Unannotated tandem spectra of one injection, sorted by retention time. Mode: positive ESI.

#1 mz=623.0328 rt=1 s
(540.0057 1.00)
(623.0349 0.89)
(589.1154 0.54)
(455.9752 0.47)
(447.3495 0.45)
(331.0426 0.43)
(541.0195 0.43)
(410.9769 0.42)
(309.0251 0.42)
(186.0204 0.40)

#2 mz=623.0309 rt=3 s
(540.0020 1.00)
(623.0386 0.66)
(457.9911 0.59)
(244.9511 0.54)
(332.9333 0.48)
(455.9844 0.48)
(414.9596 0.44)
(558.0054 0.44)
(477.9862 0.43)
(534.1616 0.43)

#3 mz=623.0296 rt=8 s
(623.0311 1.00)
(455.9924 0.57)
(477.9927 0.55)
(558.0222 0.53)
(540.0098 0.52)
(619.6530 0.49)
(342.9168 0.43)
(387.8214 0.43)
(449.9770 0.42)
(139.0360 0.40)

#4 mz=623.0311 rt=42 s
(540.0024 1.00)
(623.0345 0.62)
(541.0049 0.43)
(558.0187 0.35)
(413.9764 0.27)
(477.9824 0.25)
(449.4413 0.23)
(332.9984 0.21)
(485.0465 0.20)
(393.9682 0.19)

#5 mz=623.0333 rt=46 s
(539.9996 1.00)
(623.0261 0.74)
(558.0314 0.44)
(477.9911 0.34)
(268.0074 0.30)
(185.9551 0.28)
(409.2091 0.28)
(393.9679 0.28)
(292.9748 0.26)
(351.9693 0.21)

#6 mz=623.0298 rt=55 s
(477.9853 1.00)
(623.0309 0.80)
(415.9730 0.46)
(200.9918 0.35)
(557.9994 0.35)
(344.0035 0.34)
(540.0052 0.33)
(393.9818 0.30)
(462.7422 0.30)
(296.2028 0.29)

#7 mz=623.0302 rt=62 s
(540.0083 1.00)
(623.0314 0.78)
(352.9466 0.35)
(390.7392 0.34)
(293.9285 0.27)
(407.8914 0.26)
(365.9338 0.24)
(372.9452 0.24)
(406.4072 0.24)
(228.0146 0.23)

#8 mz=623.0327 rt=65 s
(540.0097 1.00)
(351.9535 0.42)
(229.9244 0.36)
(538.9034 0.33)
(399.0464 0.31)
(453.1486 0.30)
(621.1818 0.30)
(361.0555 0.29)
(623.0330 0.29)
(167.0210 0.28)

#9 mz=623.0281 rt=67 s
(540.0101 1.00)
(623.0297 0.80)
(329.9543 0.44)
(558.0230 0.34)
(415.9726 0.31)
(477.9835 0.28)
(322.9790 0.27)
(125.9958 0.26)
(236.0508 0.26)
(273.9204 0.25)

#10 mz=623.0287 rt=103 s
(623.0338 1.00)
(540.0073 0.81)
(351.9617 0.56)
(413.9687 0.48)
(415.9732 0.45)
(395.9518 0.36)
(406.2192 0.35)
(471.9823 0.35)
(184.9510 0.34)
(394.0119 0.33)

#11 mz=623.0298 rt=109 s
(539.9993 1.00)
(623.0280 0.97)
(302.8947 0.49)
(265.0251 0.47)
(415.9631 0.43)
(245.9320 0.41)
(336.0745 0.40)
(471.9560 0.40)
(437.9305 0.39)
(511.9664 0.39)

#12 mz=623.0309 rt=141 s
(623.0324 1.00)
(540.0074 0.93)
(477.9840 0.92)
(415.9843 0.63)
(340.9318 0.56)
(394.9631 0.56)
(353.9658 0.54)
(290.9677 0.52)
(331.9528 0.50)
(374.3288 0.50)

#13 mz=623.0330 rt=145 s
(623.0339 1.00)
(540.0674 0.98)
(541.0133 0.92)
(540.0074 0.83)
(469.3638 0.76)
(477.9947 0.68)
(621.4053 0.61)
(413.2647 0.60)
(441.9498 0.60)
(510.9186 0.60)

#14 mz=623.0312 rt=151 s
(623.0380 1.00)
(393.9724 0.73)
(540.0042 0.65)
(414.9321 0.64)
(475.9956 0.63)
(433.2706 0.58)
(496.3790 0.55)
(456.8335 0.55)
(455.9936 0.50)
(469.9277 0.50)

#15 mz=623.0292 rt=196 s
(623.0303 1.00)
(309.8991 0.72)
(353.9519 0.70)
(477.9863 0.67)
(465.9762 0.62)
(380.9381 0.61)
(417.8805 0.58)
(509.0421 0.58)
(275.9972 0.58)
(540.0085 0.57)

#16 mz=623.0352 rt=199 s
(540.0031 1.00)
(623.0274 0.79)
(228.8405 0.37)
(558.0286 0.34)
(265.0992 0.33)
(475.9715 0.33)
(295.1153 0.30)
(354.9320 0.30)
(491.2237 0.30)
(455.9862 0.29)

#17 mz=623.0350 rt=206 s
(539.9993 1.00)
(623.0289 0.76)
(253.0187 0.49)
(432.8866 0.47)
(355.0676 0.45)
(464.4159 0.45)
(131.0029 0.41)
(204.9739 0.40)
(507.4023 0.39)
(493.1299 0.38)

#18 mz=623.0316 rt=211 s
(623.0386 1.00)
(540.0105 0.68)
(366.9043 0.57)
(476.2370 0.50)
(212.9305 0.44)
(477.9810 0.41)
(240.9971 0.40)
(294.9383 0.39)
(268.9882 0.38)
(451.8849 0.37)

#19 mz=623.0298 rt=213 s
(623.0287 1.00)
(339.1424 0.74)
(540.0017 0.74)
(223.0408 0.72)
(362.9582 0.72)
(344.1469 0.71)
(353.0061 0.66)
(263.0029 0.64)
(558.0104 0.62)
(609.6669 0.62)

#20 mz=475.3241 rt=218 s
(475.3272 1.00)
(295.1909 0.17)
(290.0154 0.16)
(154.9368 0.15)
(242.9359 0.15)
(164.9799 0.14)
(215.9317 0.14)
(363.9249 0.14)
(328.9659 0.13)
(209.0783 0.13)

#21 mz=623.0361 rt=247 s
(475.9939 1.00)
(331.9472 0.83)
(432.9319 0.83)
(490.9909 0.82)
(290.9388 0.78)
(456.0186 0.78)
(337.2087 0.77)
(374.9788 0.77)
(559.0104 0.75)
(191.9613 0.71)

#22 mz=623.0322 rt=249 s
(539.9977 1.00)
(477.9896 0.84)
(422.8738 0.66)
(263.1289 0.62)
(165.2124 0.60)
(298.9875 0.56)
(391.9625 0.56)
(558.0106 0.55)
(256.9326 0.52)
(558.0665 0.52)

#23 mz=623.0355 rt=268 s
(623.0344 1.00)
(275.9745 0.89)
(275.8556 0.74)
(400.8840 0.73)
(477.9916 0.73)
(264.9024 0.68)
(368.8987 0.67)
(540.0106 0.67)
(557.8367 0.62)
(395.9677 0.61)

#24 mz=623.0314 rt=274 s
(623.0330 1.00)
(540.0081 0.89)
(280.0745 0.70)
(397.9952 0.64)
(528.2783 0.63)
(149.0332 0.62)
(305.1407 0.62)
(465.0071 0.62)
(339.0622 0.61)
(494.0086 0.59)

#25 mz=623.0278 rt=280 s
(540.0046 1.00)
(477.9813 0.92)
(623.0300 0.79)
(476.1244 0.71)
(300.8535 0.65)
(372.9032 0.55)
(439.9883 0.55)
(468.8218 0.55)
(326.9177 0.54)
(329.9584 0.54)

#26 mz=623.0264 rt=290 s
(540.0059 1.00)
(558.0146 0.94)
(210.9681 0.77)
(435.9648 0.76)
(416.9666 0.72)
(135.0010 0.69)
(479.8877 0.69)
(109.0446 0.65)
(413.9682 0.63)
(376.9561 0.61)

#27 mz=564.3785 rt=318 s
(564.3823 1.00)
(131.0050 0.30)
(318.9721 0.27)
(278.9839 0.26)
(467.2469 0.24)
(424.0840 0.23)
(312.0021 0.22)
(369.9333 0.20)
(239.0994 0.20)
(323.8261 0.20)

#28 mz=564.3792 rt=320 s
(564.3792 1.00)
(415.0650 0.54)
(87.0435 0.53)
(80.9485 0.49)
(329.9652 0.49)
(363.0000 0.49)
(382.1768 0.46)
(330.8722 0.43)
(449.0197 0.43)
(362.8674 0.42)

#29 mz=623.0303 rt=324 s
(540.0045 1.00)
(558.0123 0.74)
(455.9972 0.73)
(623.0366 0.66)
(532.0222 0.61)
(134.9917 0.55)
(355.0148 0.54)
(621.2666 0.54)
(448.8513 0.53)
(393.8496 0.52)

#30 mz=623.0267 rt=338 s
(621.4161 1.00)
(540.0056 0.22)
(623.0289 0.16)
(309.9482 0.12)
(248.9838 0.11)
(331.9723 0.11)
(478.2210 0.11)
(115.0347 0.10)
(477.9943 0.10)
(291.9820 0.10)

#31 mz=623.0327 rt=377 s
(529.0874 1.00)
(381.9207 0.93)
(310.1723 0.85)
(540.0067 0.85)
(475.9962 0.83)
(358.8610 0.79)
(477.9774 0.79)
(307.9566 0.78)
(318.9158 0.76)
(289.8530 0.71)

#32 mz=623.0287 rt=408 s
(540.0081 1.00)
(393.9745 0.74)
(477.9842 0.68)
(351.9702 0.67)
(212.9187 0.66)
(288.9363 0.66)
(310.9603 0.65)
(339.2450 0.65)
(456.8593 0.61)
(371.1697 0.59)

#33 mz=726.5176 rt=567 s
(685.4360 1.00)
(686.4373 0.37)
(186.1243 0.23)
(241.0716 0.19)
(273.1840 0.16)
(726.5207 0.15)
(302.2099 0.15)
(233.1795 0.14)
(215.1524 0.14)
(687.4462 0.14)

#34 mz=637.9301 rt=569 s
(87.0453 1.00)
(203.1282 0.76)
(145.0894 0.72)
(635.3969 0.60)
(299.7339 0.55)
(207.1255 0.53)
(118.0884 0.53)
(229.1427 0.53)
(287.1721 0.52)
(423.2664 0.51)

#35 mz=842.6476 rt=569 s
(842.6502 1.00)
(184.0723 0.25)
(107.9700 0.19)
(540.1927 0.18)
(172.1130 0.17)
(321.2419 0.16)
(324.0700 0.16)
(555.2618 0.15)
(690.3625 0.15)
(619.4006 0.15)

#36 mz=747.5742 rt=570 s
(747.5723 1.00)
(603.5388 0.30)
(195.0013 0.26)
(635.4489 0.20)
(745.5727 0.20)
(744.2703 0.17)
(745.6702 0.16)
(115.0742 0.15)
(227.0779 0.14)
(605.5472 0.14)

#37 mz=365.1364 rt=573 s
(105.0709 1.00)
(199.1273 0.91)
(137.0783 0.71)
(101.0590 0.69)
(183.1813 0.66)
(162.0513 0.63)
(341.2322 0.63)
(141.0754 0.60)
(112.8553 0.57)
(167.9781 0.54)

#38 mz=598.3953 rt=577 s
(598.3996 1.00)
(595.3906 0.19)
(102.0708 0.15)
(596.3874 0.15)
(188.1022 0.14)
(210.1201 0.13)
(283.1736 0.13)
(203.1251 0.13)
(87.0436 0.12)
(579.5520 0.12)

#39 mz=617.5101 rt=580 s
(617.5110 1.00)
(615.5770 0.66)
(329.2404 0.24)
(330.2446 0.22)
(177.1169 0.13)
(399.3286 0.11)
(615.4556 0.11)
(571.3212 0.09)
(391.9739 0.09)
(113.0583 0.08)

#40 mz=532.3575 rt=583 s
(532.3541 1.00)
(133.0871 0.23)
(284.2730 0.20)
(379.2750 0.19)
(530.4299 0.18)
(526.2872 0.16)
(437.1440 0.16)
(529.4581 0.16)
(177.1115 0.15)
(253.1099 0.15)

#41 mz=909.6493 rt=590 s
(909.6497 1.00)
(577.5198 0.29)
(281.0539 0.22)
(905.7051 0.22)
(215.1644 0.21)
(181.9517 0.20)
(485.3433 0.18)
(117.0887 0.18)
(238.0776 0.18)
(566.3630 0.18)

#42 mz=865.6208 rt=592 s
(865.6228 1.00)
(565.5264 0.29)
(199.1387 0.20)
(782.6348 0.20)
(89.0647 0.19)
(413.2688 0.19)
(820.3907 0.18)
(293.0906 0.17)
(543.4082 0.17)
(862.4186 0.16)

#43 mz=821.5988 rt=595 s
(821.5933 1.00)
(279.0869 0.16)
(185.8632 0.14)
(318.1355 0.13)
(302.2138 0.13)
(246.1486 0.12)
(335.0370 0.12)
(133.0886 0.12)
(292.1457 0.12)
(193.1256 0.12)

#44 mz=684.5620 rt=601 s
(87.0435 1.00)
(421.1337 0.66)
(405.2737 0.60)
(553.8660 0.60)
(682.3514 0.60)
(337.1320 0.59)
(115.0731 0.58)
(58.0679 0.57)
(177.1157 0.57)
(117.0928 0.56)

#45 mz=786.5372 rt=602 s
(786.5314 1.00)
(117.0900 0.73)
(273.1826 0.39)
(302.2095 0.25)
(244.1677 0.25)
(215.1478 0.21)
(429.2816 0.21)
(233.1741 0.20)
(187.1361 0.18)
(291.2138 0.18)

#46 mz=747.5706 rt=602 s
(747.5740 1.00)
(745.5546 0.61)
(633.4337 0.34)
(521.3056 0.19)
(745.6636 0.15)
(603.5416 0.14)
(195.0050 0.14)
(607.3945 0.11)
(186.1273 0.11)
(745.4656 0.10)

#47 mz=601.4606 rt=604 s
(601.4613 1.00)
(534.2519 0.10)
(599.5129 0.09)
(175.1353 0.08)
(51.9099 0.08)
(599.3238 0.07)
(456.2043 0.07)
(382.2538 0.07)
(485.9240 0.07)
(265.0115 0.07)

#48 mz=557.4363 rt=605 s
(557.4392 1.00)
(554.3638 0.21)
(555.4268 0.15)
(123.9400 0.14)
(554.8705 0.13)
(555.5084 0.12)
(553.8182 0.12)
(515.3216 0.12)
(86.0945 0.11)
(417.3434 0.10)

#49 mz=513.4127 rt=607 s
(513.4095 1.00)
(257.2643 0.26)
(357.2100 0.23)
(510.8476 0.20)
(140.0740 0.17)
(132.1043 0.16)
(469.3387 0.15)
(131.0895 0.14)
(442.3309 0.14)
(283.2595 0.13)

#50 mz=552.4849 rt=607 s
(550.6265 1.00)
(387.2620 0.14)
(132.1043 0.13)
(313.1803 0.13)
(217.7997 0.13)
(516.9313 0.12)
(111.1222 0.12)
(385.1758 0.12)
(472.1595 0.12)
(384.8988 0.11)

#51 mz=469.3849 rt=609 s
(469.3864 1.00)
(285.2853 0.10)
(467.5291 0.08)
(184.8952 0.07)
(64.0703 0.07)
(254.2408 0.06)
(217.1400 0.06)
(227.1990 0.05)
(224.9513 0.05)
(267.2631 0.05)

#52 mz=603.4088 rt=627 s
(603.4084 1.00)
(601.4639 0.61)
(564.4445 0.16)
(502.4050 0.15)
(344.7680 0.15)
(247.0000 0.15)
(137.1417 0.14)
(176.1136 0.14)
(215.1559 0.14)
(233.1742 0.14)

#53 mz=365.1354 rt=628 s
(183.1882 1.00)
(85.1054 0.92)
(347.1749 0.86)
(363.1713 0.85)
(97.1001 0.83)
(98.0682 0.79)
(255.1072 0.76)
(135.0059 0.75)
(105.0325 0.70)
(189.1627 0.69)

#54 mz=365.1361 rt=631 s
(109.0676 1.00)
(128.1022 0.97)
(348.3422 0.81)
(356.0873 0.78)
(363.1656 0.76)
(184.1670 0.72)
(183.1893 0.71)
(90.9763 0.68)
(350.3188 0.68)
(87.0455 0.62)

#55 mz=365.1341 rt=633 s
(292.2812 1.00)
(184.8940 0.90)
(365.1356 0.89)
(183.1870 0.84)
(146.9100 0.78)
(173.1158 0.76)
(200.1893 0.76)
(363.3256 0.76)
(250.2561 0.75)
(306.2355 0.75)

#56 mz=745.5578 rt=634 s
(745.5568 1.00)
(633.4347 0.08)
(195.0019 0.08)
(634.4394 0.07)
(233.1826 0.07)
(197.1185 0.07)
(242.0736 0.05)
(554.8821 0.05)
(133.0839 0.05)
(240.0536 0.05)

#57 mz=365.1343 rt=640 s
(90.9798 1.00)
(294.1699 1.00)
(144.0636 0.89)
(105.0341 0.70)
(183.1865 0.69)
(183.1327 0.65)
(130.1598 0.62)
(199.1282 0.61)
(324.3212 0.61)
(184.8882 0.53)

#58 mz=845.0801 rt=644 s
(273.1833 1.00)
(842.6453 0.46)
(845.0855 0.45)
(186.1224 0.37)
(843.5538 0.32)
(215.1390 0.32)
(117.0915 0.31)
(233.1732 0.29)
(215.1718 0.26)
(186.1720 0.26)

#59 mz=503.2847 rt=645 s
(503.2827 1.00)
(501.3431 0.20)
(501.4275 0.16)
(500.4070 0.16)
(427.3205 0.15)
(457.2967 0.14)
(254.1105 0.13)
(235.7547 0.12)
(340.2710 0.12)
(83.0854 0.12)

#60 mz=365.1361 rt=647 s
(270.2257 1.00)
(363.2244 0.89)
(363.3229 0.83)
(349.3154 0.76)
(183.1846 0.68)
(79.0569 0.59)
(350.3268 0.59)
(184.8863 0.57)
(119.9977 0.55)
(82.9480 0.54)

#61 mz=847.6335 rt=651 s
(847.6300 1.00)
(845.6001 0.54)
(844.5906 0.31)
(845.0654 0.28)
(279.0872 0.26)
(815.5457 0.24)
(618.5238 0.21)
(846.0931 0.21)
(844.0438 0.20)
(203.1308 0.18)

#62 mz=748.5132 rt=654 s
(745.5599 1.00)
(746.5602 0.45)
(748.5098 0.25)
(744.8350 0.24)
(745.4955 0.21)
(99.0805 0.20)
(222.9342 0.18)
(235.1630 0.17)
(215.1716 0.16)
(272.1862 0.16)

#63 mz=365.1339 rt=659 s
(149.1361 1.00)
(324.3195 0.85)
(161.0253 0.83)
(365.1354 0.80)
(264.0415 0.74)
(162.0536 0.73)
(249.0838 0.71)
(327.6862 0.70)
(183.1730 0.68)
(300.0772 0.68)

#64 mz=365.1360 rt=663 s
(183.1832 1.00)
(365.1385 1.00)
(184.8932 0.97)
(167.1654 0.94)
(343.2048 0.78)
(161.0287 0.71)
(209.1134 0.66)
(186.1428 0.63)
(197.1302 0.62)

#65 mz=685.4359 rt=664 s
(685.4326 1.00)
(617.5126 0.78)
(618.5063 0.36)
(90.9799 0.30)
(683.4352 0.26)
(288.1931 0.15)
(300.0707 0.15)
(626.4098 0.14)
(298.0870 0.14)
(619.3745 0.14)

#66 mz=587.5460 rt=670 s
(587.5472 1.00)
(98.0698 0.14)
(161.0179 0.14)
(180.0255 0.14)
(175.1275 0.14)
(141.0541 0.13)
(496.8307 0.13)
(546.9725 0.13)
(585.3708 0.13)
(380.7436 0.13)

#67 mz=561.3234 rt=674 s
(561.3191 1.00)
(559.5156 0.88)
(559.3792 0.38)
(515.3174 0.38)
(327.3309 0.27)
(176.0603 0.25)
(104.0830 0.18)
(172.0033 0.16)
(281.2967 0.15)
(459.2505 0.15)

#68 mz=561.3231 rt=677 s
(559.5181 1.00)
(561.3279 0.81)
(559.3835 0.71)
(515.3223 0.55)
(516.3153 0.25)
(558.4543 0.21)
(282.2737 0.18)
(298.3581 0.18)
(97.0703 0.17)
(545.3414 0.17)

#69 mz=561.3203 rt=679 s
(559.5095 1.00)
(561.3210 0.87)
(559.3798 0.58)
(282.2740 0.22)
(281.2917 0.16)
(428.2967 0.16)
(515.3248 0.16)
(176.0593 0.15)
(240.9585 0.15)
(517.3118 0.15)

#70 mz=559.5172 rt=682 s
(559.5209 1.00)
(557.3760 0.57)
(517.3286 0.41)
(229.1989 0.40)
(254.0917 0.38)
(557.2213 0.37)
(135.0011 0.36)
(301.2914 0.35)
(124.0887 0.35)
(251.0839 0.34)

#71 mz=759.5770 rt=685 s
(759.5706 1.00)
(756.4880 0.20)
(757.5043 0.18)
(727.4839 0.17)
(757.0078 0.15)
(179.0749 0.14)
(325.1991 0.12)
(701.5797 0.12)
(649.4492 0.12)
(131.0302 0.11)

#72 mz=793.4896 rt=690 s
(793.4968 1.00)
(791.5452 0.25)
(130.1581 0.24)
(264.1818 0.21)
(140.9933 0.20)
(273.1848 0.20)
(367.3583 0.20)
(96.0919 0.20)
(334.9647 0.20)
(90.9746 0.19)

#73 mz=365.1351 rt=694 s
(90.9802 1.00)
(303.2310 0.98)
(185.8878 0.90)
(96.0685 0.89)
(149.1306 0.87)
(365.1402 0.85)
(184.8890 0.81)
(135.0059 0.79)
(334.2373 0.76)
(184.1626 0.73)

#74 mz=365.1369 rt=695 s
(113.0565 1.00)
(158.9718 0.89)
(191.1777 0.86)
(365.1329 0.86)
(183.1848 0.79)
(162.0469 0.76)
(162.9922 0.72)
(363.2739 0.72)
(121.1000 0.66)
(284.3097 0.65)

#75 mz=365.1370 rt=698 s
(317.2040 1.00)
(126.0877 0.97)
(162.0518 0.88)
(250.1843 0.85)
(154.9916 0.83)
(365.1356 0.82)
(347.1971 0.80)
(123.0437 0.78)
(175.0545 0.75)
(305.1518 0.75)

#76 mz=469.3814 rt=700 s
(176.0694 1.00)
(242.9534 0.34)
(133.0912 0.33)
(200.8685 0.33)
(218.9321 0.33)
(311.2841 0.33)
(447.1951 0.32)
(467.5413 0.31)
(337.0639 0.30)
(104.9695 0.30)

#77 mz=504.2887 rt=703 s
(371.1571 1.00)
(504.2818 0.79)
(488.4541 0.65)
(457.2910 0.62)
(457.3263 0.56)
(198.9991 0.53)
(216.9273 0.48)
(502.2760 0.48)
(345.2444 0.45)
(501.4387 0.42)

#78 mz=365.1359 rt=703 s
(135.1306 1.00)
(105.0325 0.92)
(150.1129 0.84)
(247.0997 0.75)
(258.2219 0.73)
(166.1594 0.68)
(164.9597 0.66)
(206.8941 0.46)
(318.2811 0.45)
(163.0352 0.44)

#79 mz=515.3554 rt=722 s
(515.3539 1.00)
(513.4139 0.50)
(176.0680 0.32)
(470.9142 0.23)
(161.0126 0.22)
(269.2462 0.21)
(174.9799 0.19)
(494.3163 0.19)
(498.3509 0.19)
(301.2180 0.18)

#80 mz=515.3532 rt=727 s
(515.3544 1.00)
(469.3177 0.26)
(513.5171 0.26)
(256.2585 0.25)
(176.0633 0.24)
(135.0086 0.23)
(199.1509 0.22)
(242.8564 0.19)
(413.2545 0.19)
(422.2829 0.18)

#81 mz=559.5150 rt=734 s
(559.5176 1.00)
(557.4421 0.28)
(515.3105 0.27)
(462.3902 0.18)
(409.2846 0.18)
(383.2376 0.16)
(512.4373 0.16)
(337.1113 0.16)
(283.2632 0.15)
(331.0631 0.15)

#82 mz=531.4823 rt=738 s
(531.4807 1.00)
(529.4005 0.23)
(526.1208 0.18)
(90.9794 0.17)
(403.3628 0.16)
(463.1095 0.16)
(458.2964 0.15)
(263.1576 0.15)
(283.2604 0.15)
(351.0777 0.14)

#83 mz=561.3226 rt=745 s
(561.3240 1.00)
(559.5132 0.87)
(559.3811 0.61)
(515.3130 0.22)
(391.3872 0.15)
(345.8008 0.14)
(503.2899 0.14)
(271.0750 0.14)
(347.2440 0.14)
(458.3684 0.14)

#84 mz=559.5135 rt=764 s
(559.5172 1.00)
(357.1408 0.29)
(557.4429 0.24)
(317.2320 0.22)
(496.2916 0.21)
(176.0631 0.21)
(326.9538 0.20)
(257.0984 0.20)
(557.3737 0.19)
(261.1432 0.19)

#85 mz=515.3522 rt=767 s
(515.3508 1.00)
(184.8878 0.26)
(176.0633 0.24)
(513.3594 0.20)
(256.2582 0.18)
(513.4125 0.16)
(267.0667 0.16)
(245.1584 0.15)
(179.0289 0.13)
(283.2648 0.13)

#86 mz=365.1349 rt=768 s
(183.1921 1.00)
(140.9597 0.66)
(193.0809 0.57)
(214.1066 0.57)
(311.7352 0.55)
(151.0126 0.54)
(161.0129 0.54)
(163.0702 0.53)
(214.9772 0.53)
(259.9778 0.53)

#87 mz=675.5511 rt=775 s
(675.5541 1.00)
(135.0035 0.18)
(476.1114 0.17)
(672.6039 0.16)
(128.0865 0.15)
(406.9448 0.15)
(185.8903 0.15)
(673.4225 0.15)
(151.1502 0.14)
(297.2714 0.14)

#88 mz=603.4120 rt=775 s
(603.4173 1.00)
(601.4559 0.33)
(371.1663 0.22)
(234.1005 0.18)
(601.5616 0.17)
(385.7767 0.17)
(216.9157 0.16)
(378.9740 0.16)
(125.0606 0.16)
(294.8872 0.15)

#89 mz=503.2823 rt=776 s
(503.2812 1.00)
(457.2773 0.37)
(341.1891 0.25)
(247.2115 0.22)
(228.1164 0.21)
(458.2721 0.21)
(162.9966 0.20)
(501.3624 0.20)
(218.9242 0.19)
(471.4200 0.18)

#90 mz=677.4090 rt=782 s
(677.4004 1.00)
(675.5527 0.48)
(551.3244 0.17)
(243.8999 0.16)
(302.0020 0.16)
(675.4400 0.15)
(391.0726 0.14)
(420.8680 0.14)
(154.9885 0.14)
(216.9183 0.14)

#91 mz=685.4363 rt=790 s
(685.4363 1.00)
(683.4358 0.42)
(216.9218 0.34)
(158.9624 0.22)
(226.9532 0.20)
(216.9465 0.18)
(276.9335 0.17)
(106.9540 0.16)
(394.8841 0.15)
(204.9881 0.15)

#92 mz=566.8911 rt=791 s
(226.9527 1.00)
(158.9646 0.44)
(90.9763 0.26)
(227.9512 0.16)
(282.2992 0.12)
(548.4412 0.11)
(564.6268 0.10)
(245.9955 0.10)
(371.1639 0.10)
(232.1346 0.09)

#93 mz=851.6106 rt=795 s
(551.5051 1.00)
(552.5060 0.23)
(301.1171 0.22)
(851.6122 0.18)
(362.9247 0.11)
(553.5269 0.10)
(479.7707 0.09)
(333.0603 0.09)
(270.9906 0.08)
(556.8510 0.08)

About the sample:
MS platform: maXis
Run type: blank
Study: CF Strains Todd Hewitt Agar
